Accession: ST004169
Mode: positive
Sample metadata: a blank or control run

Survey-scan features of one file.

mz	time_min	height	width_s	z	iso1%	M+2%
154.0722	25.91	1.1e4	24	-	-	-
208.0149	25.91	9.5e3	28	-	-	-
332.2059	25.94	1.2e4	38	-	-	-
216.9790	25.94	1.1e4	10	-	-	-
193.1697	25.94	1.1e4	16	-	-	-
149.0832	25.94	9.1e3	16	-	-	-
368.0631	25.97	1.4e4	28	-	-	-
231.1430	25.97	1.3e4	49	-	-	-
224.1854	25.97	1.3e4	20	-	-	-
256.1540	25.97	1.2e4	14	-	-	-
152.0997	25.97	1.2e4	42	-	-	-
145.0718	25.97	1.2e4	39	-	-	-
113.0600	25.97	1.1e4	18	-	-	-
101.0601	26.00	1.4e4	24	-	-	-
122.0602	26.00	1.2e4	74	-	-	-
215.0939	26.00	1.1e4	14	-	-	-
246.1333	26.00	1.1e4	61	-	-	-
240.1436	26.00	9.2e3	20	-	-	-
127.0948	26.04	1.5e4	141	-	-	-
179.0562	26.04	9.4e3	39	-	-	-
133.0988	26.07	2.2e4	102	-	-	-
198.2088	26.07	1.6e4	32	-	-	-
190.1073	26.07	1.4e4	118	-	-	-
190.0503	26.07	1.4e4	28	-	-	-
339.3446	26.07	1.3e4	85	-	-	-
287.0995	26.07	1.1e4	37	-	-	-
124.0826	26.07	1.1e4	57	-	-	-
158.0963	26.07	9.4e3	22	-	-	-
139.0752	26.10	3.0e4	108	-	-	-
185.6266	26.10	2.3e4	36	-	-	-
120.0907	26.10	1.6e4	14	-	-	-
401.2470	26.10	1.3e4	59	-	-	-
168.0765	26.10	1.3e4	20	-	-	-
111.0443	26.10	1.3e4	20	-	-	-
163.0864	26.10	1.2e4	39	-	-	-
283.1744	26.10	1.2e4	32	-	-	-
92.0710	26.10	1.1e4	35	-	-	-
193.9988	26.10	1.1e4	48	-	-	-
173.0667	26.10	9.1e3	18	-	-	-
168.0655	26.10	8.5e3	28	-	-	-
